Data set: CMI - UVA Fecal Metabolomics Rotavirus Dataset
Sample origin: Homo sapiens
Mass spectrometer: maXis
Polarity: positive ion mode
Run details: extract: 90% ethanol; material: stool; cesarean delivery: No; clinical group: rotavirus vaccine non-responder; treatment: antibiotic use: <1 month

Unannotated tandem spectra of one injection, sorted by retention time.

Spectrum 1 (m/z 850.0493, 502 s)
strong (>30%): 808.0024
medium (5-30%): 227.9268 233.9770 247.9336 248.9206 563.9652 655.9711 675.9784 693.9828 809.0027

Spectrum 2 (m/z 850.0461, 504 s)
strong (>30%): 808.0018
medium (5-30%): 230.9270 245.9378 297.9261 359.9474 543.9757 563.9787 675.9785 808.9958 809.9950

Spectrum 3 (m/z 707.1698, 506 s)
strong (>30%): 365.1349 707.1685
medium (5-30%): 184.0771 225.0668 300.0624 357.0774 372.1065 373.1041 377.8334 705.5540

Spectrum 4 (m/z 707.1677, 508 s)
strong (>30%): 707.1689
medium (5-30%): 184.0723 207.0351 223.0629 225.0636 299.0624 365.1403 371.1065 373.0967 705.5656

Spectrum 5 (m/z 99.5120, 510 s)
strong (>30%): 88.0046 97.0090 98.0042
medium (5-30%): 78.9982 89.0026
weak (<5%): 79.9953 92.9435 93.0581

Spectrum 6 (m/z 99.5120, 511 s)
strong (>30%): 88.0039 97.0093
medium (5-30%): 78.9985 83.9642 83.9977 88.9885 89.0025 97.9883 98.0077
weak (<5%): 80.9405

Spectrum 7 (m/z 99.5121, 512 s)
strong (>30%): 88.0038 97.0096 98.0056
medium (5-30%): 78.9985 84.9449 89.0010 97.0631
weak (<5%): 80.9403

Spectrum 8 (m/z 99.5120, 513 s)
strong (>30%): 88.0036 89.0020 97.0096 98.0070
medium (5-30%): 78.9972 93.9465 97.9761

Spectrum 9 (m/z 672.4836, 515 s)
strong (>30%): 81.0290 87.0417 99.0791 108.0861 117.0910 166.1284 215.1422 233.1754
medium (5-30%): 186.1241 621.4249

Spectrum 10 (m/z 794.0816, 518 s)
strong (>30%): 87.0430 99.0790 108.0861 117.0905 137.1064 175.1343
medium (5-30%): 115.0744 157.1198 233.1749 425.3082

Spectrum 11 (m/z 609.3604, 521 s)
strong (>30%): 609.3644
medium (5-30%): 81.0698 82.0363 99.0814 109.1000 223.1523 262.2545 395.2367 476.3079 607.4509

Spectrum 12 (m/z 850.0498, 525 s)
strong (>30%): 808.0106 809.0078
medium (5-30%): 117.0916 135.9792 543.9562 563.9724 666.6373 675.9755 683.6265 684.6497

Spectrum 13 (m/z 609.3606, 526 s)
strong (>30%): 609.3643
medium (5-30%): 102.9677 228.0985 228.1388 268.0146 281.2724 293.1436 295.1562 322.7124 606.6242

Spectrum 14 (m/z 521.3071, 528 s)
strong (>30%): 521.3079
medium (5-30%): 105.0324 172.0250 175.0857 183.0730 184.0704 227.0249 337.1201 409.1803 477.2861

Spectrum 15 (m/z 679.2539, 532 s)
strong (>30%): 337.1062 365.1383 366.1406
medium (5-30%): 81.0322 108.0876 117.0917 338.1063 380.2481 675.5395 676.6945

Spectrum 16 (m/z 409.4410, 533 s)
strong (>30%): 83.0862 97.0997 111.1154
medium (5-30%): 124.0514 127.1439 137.0572 162.1040 168.0394 223.0916 407.3044

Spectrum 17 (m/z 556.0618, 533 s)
strong (>30%): 87.0430 99.0795 108.0881 117.0888 137.1048 157.1195 166.1299 175.1325 177.1157 195.1483

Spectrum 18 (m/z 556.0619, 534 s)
strong (>30%): 81.0310 87.0439 108.0853 115.0770 117.0888 137.1065
medium (5-30%): 99.0814 166.1273 186.1232 447.2881

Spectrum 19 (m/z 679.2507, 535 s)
strong (>30%): 337.1042 365.1368 366.1437
medium (5-30%): 85.0968 117.0909 175.1355 327.0780 337.0545 663.4501 677.4657

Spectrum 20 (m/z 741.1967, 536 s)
strong (>30%): 117.0913 149.0435 167.0559 225.0436 239.0946 299.0634 355.0741 429.0887
medium (5-30%): 300.0634 431.0865

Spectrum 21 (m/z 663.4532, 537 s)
strong (>30%): 383.1403 439.2041 495.2663 496.2696 607.3922 608.3951 663.4590
medium (5-30%): 327.0822 440.2107 551.3256

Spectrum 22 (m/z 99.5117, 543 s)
strong (>30%): 78.9980 88.0035 97.0092 98.0060
medium (5-30%): 90.0031 94.9431
weak (<5%): 89.0695

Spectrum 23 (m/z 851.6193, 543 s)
strong (>30%): 99.0797 108.0855 115.0740 117.0920 137.1065 157.1235 166.1284 175.1341 233.1766 808.0027

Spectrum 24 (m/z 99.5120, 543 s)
strong (>30%): 88.0041 97.0096 98.0063
medium (5-30%): 78.9983 79.9956 80.9407 83.9958 89.0014 92.0242 93.0004

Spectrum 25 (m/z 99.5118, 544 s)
strong (>30%): 78.9998 97.0090
medium (5-30%): 83.9366 83.9958 88.0041 98.0094

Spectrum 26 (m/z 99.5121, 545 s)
strong (>30%): 88.0045 97.0080
medium (5-30%): 78.9973 79.9919 89.0010

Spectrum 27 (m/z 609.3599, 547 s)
strong (>30%): 609.3647
medium (5-30%): 95.0854 224.1690 504.3031
weak (<5%): 166.1187 266.0747 297.1145 332.2634 350.7290 381.2738

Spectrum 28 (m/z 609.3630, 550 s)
strong (>30%): 609.3615
medium (5-30%): 266.2853 271.1147
weak (<5%): 79.0443 156.8926 293.1331 306.1813 340.3575 591.6164 606.6034

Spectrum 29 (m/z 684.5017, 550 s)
strong (>30%): 87.0443 108.0854 115.0749 117.0919 137.1065 175.1311
medium (5-30%): 99.0795 233.1741 291.2189 664.6167

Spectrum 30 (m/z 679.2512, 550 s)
strong (>30%): 108.0854 115.0748 117.0921 337.0992 365.1372
medium (5-30%): 99.0791 109.1023 280.2660 366.1513 664.6206

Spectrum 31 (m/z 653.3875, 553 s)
strong (>30%): 337.1049 653.3884
medium (5-30%): 280.2647 338.1064 632.6376 633.6373 634.6408 636.5907 637.5880 651.6495

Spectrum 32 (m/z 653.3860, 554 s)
strong (>30%): 337.1049 653.3860
medium (5-30%): 94.0660 245.2253 284.2979 339.1186 632.6378 636.5953 637.6069 650.6525

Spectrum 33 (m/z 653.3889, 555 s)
strong (>30%): 337.1050 653.3890
medium (5-30%): 266.2790 280.2635 338.1099 618.5822 632.6348 636.5923 637.6005 650.6472

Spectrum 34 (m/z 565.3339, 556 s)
strong (>30%): 565.3341
medium (5-30%): 117.0912 123.1148 282.2769 311.3173 327.3369 453.2008
weak (<5%): 111.0455 175.1376 333.1709

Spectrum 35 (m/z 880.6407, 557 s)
strong (>30%): 87.0431 99.0792 108.0854 115.0764 117.0918 137.1045 175.1336 233.1758 291.2181
medium (5-30%): 157.1217

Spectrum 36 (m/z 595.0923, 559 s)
strong (>30%): 81.0308 99.0793 108.0845 115.0762 117.0876 137.1061 175.1330 233.1798 310.3088 447.3002

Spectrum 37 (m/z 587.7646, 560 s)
strong (>30%): 108.0858 117.0913 175.1339
medium (5-30%): 87.0434 99.0798 101.0968 115.0749 157.1232 233.1743 291.2198

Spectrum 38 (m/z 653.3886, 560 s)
strong (>30%): 337.1086 653.3864
medium (5-30%): 155.0713 284.2981 632.6347 633.6332 650.5872
weak (<5%): 213.1140 339.1155 650.6461

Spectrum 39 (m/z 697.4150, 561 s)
strong (>30%): 697.4149
medium (5-30%): 81.0695 117.0930 137.1317 175.1351 227.0932 409.2655 496.3388 680.6213 681.6194

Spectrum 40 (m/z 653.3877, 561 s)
strong (>30%): 337.1064 653.3876
medium (5-30%): 284.2882 338.1065 632.6365 637.6022 650.5372 650.6500 651.5355 651.6434

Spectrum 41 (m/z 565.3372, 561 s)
strong (>30%): 565.3317
medium (5-30%): 214.0826 282.2781 283.2851 285.2448 310.3079 322.9271 519.3322
weak (<5%): 215.0922 411.3626

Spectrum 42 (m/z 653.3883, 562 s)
strong (>30%): 337.1075 653.3861
medium (5-30%): 284.2950 338.1080 632.6318 633.6414 636.5895 650.6428 651.5626 651.6514

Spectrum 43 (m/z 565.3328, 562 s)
strong (>30%): 565.3356
medium (5-30%): 199.0618 282.2848 299.3036 310.3126
weak (<5%): 149.0656 165.0875 181.8668 195.1521 293.0463

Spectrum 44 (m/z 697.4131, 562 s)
strong (>30%): 697.4158
medium (5-30%): 186.1222 191.0644 223.0582 262.2574 263.2374 447.2943 663.6096 680.6191 681.6147

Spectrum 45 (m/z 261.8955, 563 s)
strong (>30%): 115.9632 233.8947 245.1138 251.9162 260.2000 261.8931
medium (5-30%): 75.9255 121.0995 203.1427 221.8378

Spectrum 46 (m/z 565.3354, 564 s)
strong (>30%): 565.3366
medium (5-30%): 265.2580 282.2803 310.3201 327.3350
weak (<5%): 115.0773 265.0264 281.2990 308.2943 309.3258

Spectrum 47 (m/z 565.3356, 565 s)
strong (>30%): 565.3354
medium (5-30%): 282.2810 299.3037 310.3139
weak (<5%): 123.0419 137.0587 211.0948 283.2774 309.3327 327.3312

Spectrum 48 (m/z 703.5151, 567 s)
strong (>30%): 87.0433 99.0797 115.0756 117.0918 175.1352 283.2659
medium (5-30%): 108.0870 137.1067 173.1184 365.1401

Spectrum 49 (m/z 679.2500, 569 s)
strong (>30%): 337.1010 365.1357 366.1412
medium (5-30%): 87.0432 239.1050 239.1638 241.1414 265.2508 283.2634 676.4509

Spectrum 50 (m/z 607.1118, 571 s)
strong (>30%): 87.0432 108.0861 115.0746 117.0917 175.1344
medium (5-30%): 89.0592 99.0791 101.0949 137.1059 233.1806

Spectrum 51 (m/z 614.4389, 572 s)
strong (>30%): 81.0313 87.0420 99.0807 108.0846 117.0898 137.1057 157.1207 175.1322 195.1498 233.1766

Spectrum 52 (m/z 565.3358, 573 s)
strong (>30%): 565.3348
medium (5-30%): 95.0850 281.2960 282.2836 284.2943 310.3109 327.3355
weak (<5%): 282.2513 453.2118 563.3238

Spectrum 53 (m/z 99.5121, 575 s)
strong (>30%): 97.0098
medium (5-30%): 88.0037 89.0011 98.0052

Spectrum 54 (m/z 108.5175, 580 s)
strong (>30%): 87.0035 97.0086 98.0085 106.0108

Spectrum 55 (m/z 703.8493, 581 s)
strong (>30%): 87.0456 108.0866 117.0907 175.1342 365.1355
medium (5-30%): 99.0791 115.0734 118.0935 233.1786 309.2774

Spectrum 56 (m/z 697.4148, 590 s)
strong (>30%): 697.4127
medium (5-30%): 79.0623 132.1015 149.1318 239.1095 268.2618 491.2371 638.3859
weak (<5%): 86.0948 695.5858

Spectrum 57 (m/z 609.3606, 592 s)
strong (>30%): 609.3594
weak (<5%): 83.0495 115.9677 139.0715 149.0504 238.2436 271.0268 497.2375 565.3517 607.2751

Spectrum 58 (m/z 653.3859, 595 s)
strong (>30%): 337.1048 653.3900
medium (5-30%): 81.0319 108.0856 117.0919 166.1250 175.1332 232.1141 233.1778 338.1087

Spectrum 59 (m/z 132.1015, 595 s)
strong (>30%): 86.0938 132.1038
medium (5-30%): 86.9599 88.9991 98.0066 112.0243 113.0173 115.9605 118.9699 121.9675

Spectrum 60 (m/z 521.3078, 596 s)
strong (>30%): 521.3094
medium (5-30%): 126.0282 225.0436 268.1290 276.1285 292.7887 296.1588 299.0280 415.0387 518.3909

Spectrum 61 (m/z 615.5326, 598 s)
strong (>30%): 615.5289
medium (5-30%): 108.0878 117.0928 164.0770 173.1284 251.1309 266.1264 271.1390 283.1141 447.2372

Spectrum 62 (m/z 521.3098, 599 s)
strong (>30%): 521.3078
medium (5-30%): 190.9006 225.0439 295.1596 416.0690
weak (<5%): 90.9782 155.0331 159.1185 258.1212 333.1725
